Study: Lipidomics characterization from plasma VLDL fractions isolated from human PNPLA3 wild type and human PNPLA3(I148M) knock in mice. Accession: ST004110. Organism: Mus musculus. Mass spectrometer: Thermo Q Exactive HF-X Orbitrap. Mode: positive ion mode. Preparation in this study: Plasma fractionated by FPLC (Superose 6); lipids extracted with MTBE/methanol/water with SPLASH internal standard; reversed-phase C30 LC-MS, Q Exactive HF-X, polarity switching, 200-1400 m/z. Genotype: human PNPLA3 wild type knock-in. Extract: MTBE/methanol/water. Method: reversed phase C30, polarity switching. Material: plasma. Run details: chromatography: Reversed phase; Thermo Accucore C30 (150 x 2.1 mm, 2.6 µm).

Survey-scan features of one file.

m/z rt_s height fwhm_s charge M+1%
339.0515 881 1.2e5 21 - -
265.1772 881 1.0e5 8 - -
271.1763 881 1.5e5 8 - -
475.4625 881 1.4e5 81 - -
226.0121 882 2.8e5 9 - -
393.3381 882 2.5e5 7 - -
242.0347 882 2.0e5 151 - -
275.1171 882 1.7e5 11 - -
248.0454 882 1.5e5 13 - -
266.2226 882 1.3e5 8 - -
645.4983 882 1.3e5 9 - -
230.1751 882 1.0e5 8 - -
560.5251 884 2.7e5 15 - -
243.0193 884 1.6e5 22 - -
414.2697 884 1.3e5 8 - -
536.5049 884 1.0e5 12 - -
487.3608 884 1.0e5 11 - -
647.5588 885 2.9e5 14 - -
309.1306 885 1.3e5 26 - -
241.0695 885 1.3e5 7 - -
265.0907 885 1.2e5 20 - -
430.3643 885 1.2e5 15 - -
327.0083 885 9.9e4 8 - -
364.3055 885 9.9e4 8 - -
625.5771 886 1.6e5 11 - -
684.5572 886 1.4e5 5 - -
321.2642 886 1.1e5 11 - -
224.9116 886 1.1e5 9 - -
277.0692 887 1.9e5 192 - -
204.1239 887 9.9e4 11 - -
270.1558 888 1.1e5 18 - -
295.2128 888 1.0e5 25 - -
267.1930 888 1.0e5 11 - -
409.3719 889 1.2e5 10 - -
746.6756 889 1.1e5 8 - -
508.4917 889 1.0e5 5 - -
339.2139 890 1.1e5 6 - -
345.0471 890 1.1e5 8 - -
295.2492 890 1.1e5 14 - -
278.1599 890 1.0e5 6 - -
293.2086 891 1.3e5 82 - -
512.3012 892 1.4e5 33 - -
476.3066 892 1.2e5 18 - -
437.1934 892 1.2e5 8 - -
266.1475 892 1.1e5 26 - -
335.2192 892 1.0e5 19 - -
216.1595 893 1.0e5 7 - -
302.3053 894 1.1e5 13 - -
240.1808 895 1.2e5 26 - -
221.1012 895 1.0e5 11 - -
532.5302 896 1.4e5 29 - -
277.2019 896 1.1e5 22 - -
536.5048 897 1.2e5 11 - -
534.5438 897 1.1e5 23 - -
744.5541 898 2.0e5 11 - -
208.1332 898 1.1e5 26 - -
273.1561 898 1.1e5 4 - -
723.5145 899 1.1e5 15 - -
307.0314 899 1.1e5 33 - -
246.1203 900 1.0e5 10 - -
248.1241 901 1.7e5 207 - -
275.1171 901 1.3e5 8 - -
679.6348 901 1.2e5 47 - -
785.2332 902 2.2e5 7 1 79
595.5233 902 1.6e5 131 - -
812.6169 903 2.5e5 11 1 53
230.1751 903 1.0e5 14 - -
356.9092 904 1.6e5 24 - -
243.0193 904 1.1e5 6 - -
321.2643 904 9.9e4 14 - -
201.1234 904 9.9e4 9 - -
329.0291 905 1.7e5 49 - -
256.1906 905 1.3e5 44 - -
246.2427 905 1.2e5 49 - -
392.2879 905 1.2e5 4 - -
339.2139 905 1.1e5 36 - -
714.6590 906 1.1e5 11 - -
313.9961 906 1.0e5 19 - -
223.0700 907 1.3e5 42 - -
292.0143 907 1.2e5 10 - -
295.2242 907 1.1e5 14 - -
740.5788 908 1.1e5 19 - -
592.5678 908 1.1e5 25 - -
221.1012 908 1.1e5 14 - -
287.1826 908 1.0e5 12 - -
215.2200 908 1.0e5 18 - -
744.6726 909 1.4e5 41 - -
294.2276 909 1.3e5 54 - -
302.3052 909 1.1e5 14 - -
474.4882 909 9.9e4 17 - -
429.3187 911 1.2e5 37 - -
266.1475 911 1.2e5 6 - -
212.1757 911 1.0e5 19 - -
271.1763 911 1.0e5 11 - -
353.2297 912 1.0e5 6 - -
430.3643 913 1.2e5 11 - -
551.2407 913 1.2e5 33 - -
340.3322 913 1.1e5 5 - -
217.1195 913 1.1e5 13 - -
541.4508 914 1.5e5 91 - -
209.1648 914 1.2e5 41 - -
629.5034 914 1.0e5 16 - -
557.4459 916 1.5e5 172 - -
585.4771 917 1.4e5 88 - -
364.3054 917 1.1e5 23 - -
251.2229 917 1.1e5 7 - -
296.2072 917 9.9e4 11 - -
279.1574 918 1.3e5 61 - -
747.5666 918 1.1e5 19 - -
489.4777 918 1.1e5 6 - -
222.1712 918 1.0e5 16 - -
271.1879 918 9.9e4 21 - -
229.1912 919 1.1e5 7 - -
277.2019 922 1.3e5 20 - -
267.1930 923 1.3e5 22 - -
381.3404 923 1.2e5 39 - -
240.1808 923 1.1e5 12 - -
790.5892 924 1.6e5 70 - -
305.0290 924 1.5e5 95 - -
372.2800 924 1.2e5 40 - -
271.1763 924 1.2e5 16 - -
248.1866 924 1.1e5 11 - -
307.0314 924 1.1e5 11 - -
204.1342 924 1.0e5 11 - -
275.1170 925 1.4e5 7 - -
255.0749 926 1.4e5 49 - -
241.0695 926 1.3e5 35 - -
321.2642 926 1.1e5 11 - -
251.1253 926 1.1e5 64 - -
297.2034 926 1.6e5 57 - -
323.1454 926 1.2e5 56 - -
364.3053 926 1.2e5 8 - -
392.2878 926 1.1e5 20 - -
216.1456 926 1.1e5 49 - -
760.5796 926 1.1e5 24 - -
536.5048 927 1.2e5 29 - -
381.1494 928 1.1e5 20 - -
313.9961 928 1.0e5 12 - -
245.1720 929 1.8e5 202 - -
225.1960 929 1.0e5 14 - -
512.3011 930 1.5e5 48 - -
987.8939 930 1.3e5 24 - -
278.1600 930 1.2e5 18 - -
295.2127 930 1.2e5 45 - -
413.3234 930 1.0e5 12 - -
207.1492 931 1.1e5 12 - -
302.3051 931 1.1e5 11 - -
589.6031 931 1.0e5 9 - -
223.0699 931 1.0e5 16 - -
295.2241 932 1.2e5 26 - -
270.1557 932 1.1e5 19 - -
227.2117 933 1.0e5 24 - -
249.1461 933 9.9e4 16 - -
266.1474 934 1.2e5 30 - -
293.2086 934 1.2e5 56 - -
668.6177 934 1.1e5 17 - -
230.1751 934 1.1e5 18 - -
340.3321 935 1.2e5 23 - -
246.1203 935 1.1e5 20 - -
216.1594 935 1.1e5 12 - -
636.5566 936 4.2e5 6 1 42
521.4543 936 1.4e5 12 - -
428.3884 936 1.3e5 15 - -
208.1332 936 1.0e5 13 - -
275.1465 936 1.0e5 11 - -
329.0289 937 1.1e5 12 - -
240.1808 937 1.0e5 16 - -
275.2773 937 1.0e5 26 - -
204.1238 938 1.2e5 38 - -
221.1012 938 1.1e5 10 - -
281.1600 938 1.1e5 11 - -
323.1825 939 1.6e5 66 - -
1033.8881 939 1.6e5 12 1 77
356.9093 939 1.3e5 12 - -
309.1672 939 1.2e5 7 - -
429.3185 939 1.2e5 18 - -
219.0858 939 1.2e5 38 - -
723.5145 939 1.2e5 26 - -
335.2190 939 1.1e5 17 - -
592.5683 939 1.0e5 12 - -
1011.9069 940 2.6e5 13 1 66
203.1503 940 1.4e5 97 - -
267.1929 940 1.2e5 7 - -
475.4624 941 1.2e5 28 - -
633.6300 941 1.2e5 7 - -
331.2090 941 1.1e5 43 - -
372.2801 941 1.1e5 11 - -
381.3403 943 1.4e5 40 - -
313.1167 943 1.4e5 80 - -
437.1931 943 1.2e5 21 - -
770.6904 943 1.0e5 7 - -
645.4979 943 1.0e5 10 - -
393.3342 944 1.3e5 71 - -
215.2199 944 1.2e5 21 - -
293.1969 944 1.0e5 6 - -
323.2189 945 1.2e5 25 - -
229.1046 946 1.3e5 63 - -
249.1555 946 1.2e5 12 - -
1072.9431 946 1.1e5 9 - -
330.0313 947 1.1e5 13 - -
392.2878 948 1.1e5 17 - -
641.5983 948 4.2e5 10 1 55
762.6004 948 1.3e5 8 - -
595.5234 948 1.3e5 14 - -
341.2298 948 1.1e5 12 - -
235.1914 948 1.1e5 65 - -
621.6294 949 2.5e5 8 - -
643.6110 949 2.0e5 11 - -
730.6604 949 1.1e5 10 - -
251.1254 949 1.1e5 16 - -
340.3322 949 1.1e5 9 - -
216.1456 949 1.0e5 14 - -
534.5441 950 1.4e5 40 - -
476.3067 950 1.2e5 43 - -
302.3053 950 1.1e5 22 - -
270.1558 950 9.9e4 6 - -
255.1449 951 1.4e5 68 - -
409.3719 951 1.0e5 7 - -
788.6162 952 4.0e5 11 1 49
231.1350 952 1.5e5 204 - -
577.5131 952 1.4e5 163 - -
217.1197 952 1.1e5 17 - -
219.0860 952 1.1e5 4 - -
307.0313 952 1.1e5 12 - -
987.8942 953 1.3e5 10 - -
223.0700 953 1.1e5 23 - -
632.5825 954 1.6e5 14 - -
307.2489 954 1.3e5 99 - -
390.2979 954 1.2e5 12 - -
633.6299 954 1.0e5 7 - -
811.6689 955 1.6e5 5 - -
364.3054 955 1.4e5 8 - -
256.1906 955 1.2e5 9 - -
323.1454 956 1.5e5 48 - -
747.5236 956 1.2e5 17 - -
224.9114 956 1.2e5 19 - -
221.1012 956 1.0e5 16 - -
299.2579 956 2.9e5 6 - -
570.5474 956 2.5e5 7 - -
726.6096 956 1.5e5 25 - -
437.1931 956 1.4e5 8 - -
786.6856 956 1.3e5 78 - -
751.6326 956 1.3e5 6 - -
278.1600 956 1.1e5 6 - -
277.2019 956 1.1e5 11 - -
346.3330 957 3.1e5 6 - -
430.3642 957 1.4e5 23 - -
740.5785 957 1.3e5 5 - -
311.1448 957 1.2e5 13 - -
1008.8667 957 1.0e5 4 - -
365.1923 957 1.0e5 11 - -
313.9961 958 1.2e5 47 - -
373.1832 958 1.1e5 19 - -
679.6349 959 1.5e5 45 - -
331.2091 959 1.3e5 28 - -
241.0956 959 1.3e5 66 - -
293.2086 959 1.2e5 7 - -
1072.9432 959 1.2e5 21 - -
330.0312 959 1.2e5 13 - -
283.0701 959 1.1e5 11 - -
209.1648 959 1.0e5 33 - -
240.1705 960 1.4e5 40 - -
496.3848 960 1.4e5 68 - -
204.1240 960 1.1e5 8 - -
546.2855 961 1.5e5 111 - -
226.0122 961 1.2e5 7 - -
286.2376 961 1.2e5 9 - -
475.4625 962 1.3e5 13 - -
760.5798 962 1.0e5 5 - -
364.3057 962 1.0e5 8 - -
245.1362 963 1.0e5 7 - -
578.6601 963 1.4e5 4 - -
256.0868 964 2.1e5 34 - -
488.5040 964 1.4e5 21 - -
219.0859 964 1.4e5 19 - -
228.1456 964 1.3e5 72 - -
241.0696 964 1.1e5 8 - -
770.6902 965 1.3e5 15 - -
339.2137 965 1.3e5 13 - -
215.2199 965 1.1e5 30 - -
343.0447 966 1.2e5 10 - -
378.3213 966 1.2e5 8 - -
282.1176 966 9.9e4 10 - -
246.1202 967 1.2e5 14 - -
437.1933 967 1.2e5 17 - -
333.2397 969 1.4e5 152 - -
592.5675 969 1.3e5 18 - -
668.6181 969 1.3e5 29 - -
228.1168 969 1.2e5 21 - -
281.2335 969 1.2e5 8 - -
240.1809 969 1.0e5 10 - -
307.0315 969 1.0e5 11 - -
658.6253 970 1.2e5 4 - -
240.1530 970 1.2e5 39 - -
277.2019 970 1.1e5 6 - -
535.5021 970 3.5e5 244 - -
859.2525 970 2.8e5 5 1 85
886.2692 970 1.6e5 5 - -
885.2677 970 1.3e5 4 - -
302.3053 970 1.1e5 17 - -
381.1494 970 1.1e5 27 - -
248.1868 971 1.2e5 6 - -
261.1961 971 1.0e5 6 - -
790.5892 972 1.3e5 27 - -
748.5218 973 1.0e5 11 - -
513.4197 974 1.7e5 280 - -
267.1930 974 1.3e5 5 - -
703.5402 975 1.4e5 48 - -
267.1568 976 1.5e5 230 - -
295.2241 976 1.2e5 12 - -
381.3404 976 1.2e5 4 - -
549.4830 976 1.0e5 9 - -
297.2033 977 1.6e5 65 - -
266.1383 977 1.1e5 13 - -
279.1576 977 1.1e5 16 - -
212.1756 977 1.0e5 14 - -
429.3187 978 1.2e5 26 - -
221.1013 978 1.2e5 14 - -
311.1446 978 1.0e5 13 - -
601.4721 978 1.4e5 206 - -
203.1503 978 1.3e5 31 - -
263.1493 978 1.2e5 14 - -
321.2036 978 1.1e5 25 - -
341.2297 978 1.0e5 19 - -
229.1046 979 1.2e5 22 - -
606.6019 979 1.2e5 18 - -
592.5675 979 1.1e5 13 - -
730.6831 980 1.2e5 7 - -
281.1598 980 1.2e5 23 - -
432.2381 980 1.1e5 14 - -
577.5133 981 1.3e5 13 - -
712.6089 983 2.7e5 10 1 57
372.2802 983 1.5e5 35 - -
275.1464 984 1.1e5 11 - -
717.5634 985 2.5e5 9 - -
378.3212 985 1.3e5 17 - -
233.1535 985 1.2e5 9 - -
381.1493 985 1.2e5 15 - -
337.1604 985 1.3e5 11 - -
393.3338 986 1.3e5 26 - -
210.0984 986 1.2e5 4 - -
249.1557 986 1.2e5 25 - -
267.1930 986 1.2e5 12 - -
321.2642 986 1.1e5 53 - -
660.6094 986 1.0e5 7 - -
323.1825 987 1.5e5 44 - -
222.1348 987 1.4e5 129 - -
549.4830 987 1.4e5 4 - -
667.6628 987 1.3e5 16 - -
293.1968 987 1.2e5 5 - -
430.3641 987 1.2e5 7 - -
965.9131 987 1.1e5 8 - -
369.3509 988 1.9e5 8 - -
606.5096 988 1.7e5 5 - -
541.4509 988 1.3e5 21 - -
747.5237 988 1.1e5 10 - -
341.2298 988 1.1e5 12 - -
223.0699 988 1.0e5 16 - -
228.1456 989 1.5e5 41 - -
593.5114 989 1.3e5 7 - -
343.0448 989 1.2e5 15 - -
740.5785 989 1.1e5 8 - -
476.3066 989 1.1e5 22 - -
407.3344 989 1.1e5 13 - -
341.1569 989 1.1e5 24 - -
271.1764 989 1.0e5 7 - -
562.5756 989 1.0e5 9 - -
506.4725 990 3.4e5 14 1 52
588.5561 990 3.2e5 10 1 48
429.3187 990 1.5e5 31 - -
204.1239 990 1.3e5 34 - -
665.5992 990 1.2e5 12 - -
790.5891 990 1.2e5 6 - -
305.0290 990 1.2e5 29 - -
265.1773 990 1.2e5 8 - -
748.5203 990 1.2e5 8 - -
251.2229 990 1.1e5 21 - -
343.2456 990 1.0e5 15 - -
297.1670 991 1.6e5 206 - -
216.1456 991 1.2e5 60 - -
536.5044 991 1.1e5 7 - -
506.5129 992 2.2e5 191 - -
243.0193 992 1.4e5 113 - -
275.1170 992 1.4e5 6 - -
770.6901 992 1.2e5 26 - -
723.5147 993 1.3e5 84 - -
329.1568 993 1.3e5 12 - -
207.1492 993 1.0e5 6 - -
219.0858 994 1.5e5 11 - -
337.1608 994 1.2e5 5 - -
726.6117 994 1.2e5 14 - -
307.0313 994 1.1e5 17 - -
364.3055 995 1.3e5 13 - -
381.3403 995 1.3e5 22 - -
648.5721 996 4.0e5 9 1 34
327.0083 996 1.3e5 22 - -
256.1906 997 1.3e5 15 - -
201.1234 997 1.1e5 18 - -
610.5194 998 2.0e5 11 - -
409.1983 998 1.5e5 19 - -
